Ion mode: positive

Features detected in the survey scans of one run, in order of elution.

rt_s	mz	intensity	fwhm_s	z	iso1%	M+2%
252	575.217	5.3e4	2	-	-	-
252	581.506	5.3e4	2	-	-	-
252	578.785	5.1e4	3	1	57	-
252	578.938	4.9e4	2	-	-	-
252	675.914	4.9e4	2	3	100	-
252	674.920	4.5e4	3	2	117	-
252	580.657	4.1e4	2	-	-	-
252	664.736	4.0e4	2	-	-	-
252	806.495	3.9e4	2	-	-	-
252	674.096	3.8e4	2	3	117	-
252	668.909	3.8e4	2	3	102	-
252	576.630	3.7e4	2	-	-	-
252	675.595	3.7e4	3	-	-	-
252	805.701	3.6e4	2	-	-	-
252	796.897	3.3e4	2	-	-	-
252	666.751	3.3e4	2	-	-	-
252	579.484	3.3e4	2	-	-	-
252	578.086	3.2e4	2	-	-	-
252	576.061	3.1e4	2	-	-	-
252	580.508	3.1e4	2	-	-	-
252	573.353	3.0e4	1	-	-	-
252	584.635	2.9e4	2	-	-	-
252	805.903	2.7e4	1	-	-	-
252	798.679	2.6e4	1	-	-	-
252	574.085	2.6e4	2	-	-	-
252	579.330	2.6e4	2	-	-	-
252	577.633	2.5e4	2	-	-	-
252	669.387	2.5e4	1	-	-	-
252	679.100	2.4e4	2	-	-	-
252	585.484	2.3e4	1	-	-	-
252	581.219	7.1e4	2	-	-	-
252	587.509	7.1e4	2	-	-	-
252	682.422	6.4e4	2	3	78	-
252	587.799	6.3e4	2	-	-	-
252	681.597	5.6e4	2	2	56	-
252	683.248	5.4e4	2	3	71	-
252	581.088	5.1e4	2	-	-	-
252	582.634	5.1e4	2	-	-	-
252	588.076	4.9e4	2	-	-	-
252	586.799	4.7e4	2	-	-	-
252	582.214	4.6e4	2	-	-	-
252	683.416	4.3e4	2	-	-	-
252	580.797	4.0e4	2	-	-	-
252	580.943	3.9e4	2	-	-	-
252	587.943	3.8e4	2	-	-	-
252	815.300	3.6e4	2	-	-	-
252	672.244	3.5e4	2	-	-	-
252	678.920	3.5e4	4	-	-	-
252	585.217	3.4e4	2	-	-	-
252	591.504	3.4e4	2	-	-	-
252	572.354	3.2e4	1	-	-	-
252	678.756	3.1e4	2	-	-	-
252	814.511	3.1e4	2	-	-	-
252	584.943	3.1e4	2	-	-	-
252	585.360	2.9e4	2	-	-	-
252	590.946	2.8e4	2	-	-	-
252	585.637	2.8e4	1	-	-	-
252	806.895	2.7e4	2	-	-	-
252	814.302	2.5e4	2	-	-	-
252	673.094	2.5e4	2	-	-	-
252	680.394	2.5e4	1	-	-	-
252	584.786	2.5e4	2	-	-	-
252	815.700	2.3e4	2	-	-	-
252	583.485	2.0e4	2	-	-	-
252	683.747	2.0e4	1	-	-	-
252	593.801	7.3e4	2	-	-	-
252	594.651	6.2e4	2	-	-	-
252	594.796	5.8e4	2	-	-	-
252	586.946	5.5e4	2	-	-	-
252	689.925	5.4e4	2	-	-	-
252	588.364	5.4e4	2	-	-	-
252	681.767	5.3e4	2	-	-	-
252	689.106	5.2e4	2	2	69	-
252	594.509	5.1e4	2	-	-	-
252	593.655	5.0e4	2	-	-	-
252	682.257	4.9e4	3	3	122	-
252	588.789	4.5e4	2	-	-	-
252	593.099	4.2e4	2	-	-	-
252	597.651	4.1e4	2	-	-	-
252	690.102	3.9e4	2	-	-	-
252	587.364	3.8e4	2	-	-	-
252	593.248	3.5e4	2	-	-	-
252	805.503	3.5e4	2	-	-	-
252	588.642	3.5e4	2	-	-	-
252	595.218	3.2e4	2	-	-	-
252	589.073	3.1e4	2	-	-	-
252	696.267	2.8e4	2	3	122	-
252	690.258	2.7e4	2	3	135	-
252	597.951	2.4e4	2	-	-	-
252	593.375	2.4e4	2	-	-	-
252	823.310	2.4e4	2	-	-	-
252	686.752	2.2e4	1	-	-	-
252	603.369	2.1e4	2	-	-	-
252	597.492	2.1e4	2	-	-	-
252	598.494	2.1e4	2	-	-	-
252	687.749	2.1e4	1	-	-	-
252	677.741	1.9e4	1	-	-	-
252	599.801	1.9e4	2	-	-	-
252	589.486	1.8e4	1	-	-	-
253	600.233	6.6e4	2	-	-	-
253	600.799	6.2e4	2	1	52	-
253	697.267	5.3e4	2	-	-	-
253	599.950	5.1e4	2	-	-	-
253	594.085	4.5e4	2	-	-	-
253	601.082	4.0e4	2	-	-	-
253	690.757	4.0e4	2	-	-	-
253	688.935	3.6e4	2	3	99	-
253	600.655	3.6e4	2	-	-	-
253	599.664	3.4e4	2	-	-	-
253	607.653	3.2e4	2	-	-	-
253	595.363	3.0e4	2	-	-	-
253	595.079	2.9e4	2	-	-	-
253	697.929	2.9e4	1	-	-	-
253	599.377	2.8e4	2	-	-	-
253	604.649	2.7e4	1	-	-	-
253	596.951	2.6e4	2	-	-	-
253	609.653	2.5e4	2	-	-	-
253	832.117	2.4e4	2	-	-	-
253	824.502	2.4e4	2	-	-	-
253	696.930	2.3e4	2	2	129	-
253	815.105	2.3e4	2	-	-	-
253	698.255	2.3e4	2	-	-	-
253	832.912	2.1e4	2	-	-	-
253	701.761	1.9e4	1	-	-	-
253	823.511	1.8e4	1	-	-	-
253	598.342	1.8e4	2	-	-	-
253	610.651	1.7e4	2	-	-	-
253	696.113	1.7e4	1	-	-	-
253	592.639	1.6e4	2	-	-	-
253	596.641	1.4e4	1	-	-	-
253	606.525	5.3e4	2	-	-	-
253	607.088	5.1e4	2	-	-	-
253	612.666	5.1e4	2	-	-	-
253	606.380	4.9e4	2	-	-	-
253	606.665	4.7e4	2	-	-	-
253	612.961	4.3e4	2	-	-	-
253	600.374	4.3e4	2	-	-	-
253	607.230	4.2e4	2	-	-	-
253	606.806	3.9e4	2	-	-	-
253	613.376	3.7e4	2	-	-	-
253	601.650	3.6e4	2	-	-	-
253	605.816	3.5e4	2	-	-	-
253	607.370	3.5e4	2	-	-	-
253	606.957	3.4e4	2	-	-	-
253	611.960	3.4e4	2	-	-	-
253	597.798	3.3e4	2	-	-	-
253	696.437	3.3e4	2	3	80	-
253	605.956	3.2e4	2	-	-	-
253	612.110	3.1e4	2	-	-	-
253	704.769	3.1e4	2	-	-	-
253	703.776	3.0e4	2	-	-	-
253	606.239	2.9e4	3	-	-	-
253	613.233	2.7e4	2	-	-	-
253	703.616	2.7e4	2	-	-	-
253	705.428	2.4e4	2	-	-	-
253	609.801	2.4e4	2	-	-	-
253	606.106	2.2e4	2	-	-	-
253	833.112	2.2e4	2	-	-	-
253	616.815	2.1e4	2	-	-	-
253	841.713	2.0e4	2	-	-	-
253	833.310	2.0e4	2	-	-	-
253	619.382	1.9e4	2	-	-	-
253	705.597	1.8e4	2	-	-	-
253	840.723	1.8e4	2	-	-	-
253	622.660	1.5e4	2	-	-	-
253	850.919	1.3e4	2	-	-	-
253	618.963	5.2e4	2	-	-	-
253	612.809	5.1e4	3	1	50	-
253	619.110	4.6e4	2	-	-	-
253	613.518	4.4e4	2	-	-	-
253	711.769	3.6e4	2	-	-	-
253	619.962	3.6e4	2	-	-	-
253	711.944	3.3e4	2	-	-	-
253	704.268	2.5e4	2	3	159	-
253	619.524	2.3e4	2	-	-	-
253	711.119	2.3e4	1	-	-	-
253	616.653	2.2e4	2	-	-	-
253	618.261	2.2e4	2	-	-	-
253	614.086	1.9e4	2	-	-	-
253	615.958	1.9e4	2	-	-	-
253	615.811	1.8e4	2	-	-	-
253	718.448	1.8e4	1	-	-	-
253	711.282	1.8e4	2	-	-	-
253	720.111	1.7e4	2	-	-	-
253	726.444	1.6e4	2	3	113	-
253	620.659	1.6e4	2	-	-	-
253	850.517	1.4e4	2	-	-	-
253	622.506	1.4e4	1	-	-	-
253	618.678	1.3e4	2	-	-	-
254	619.096	3.6e4	3	-	-	-
254	619.667	3.5e4	2	-	-	-
254	719.280	3.4e4	2	-	-	-
254	625.384	3.3e4	1	-	-	-
254	625.957	3.1e4	2	-	-	-
254	626.097	3.0e4	2	-	-	-
254	625.813	2.6e4	2	-	-	-
254	631.826	2.6e4	3	-	-	-
254	632.241	2.5e4	2	-	-	-
254	618.811	2.4e4	2	-	-	-
254	719.444	2.4e4	2	2	76	-
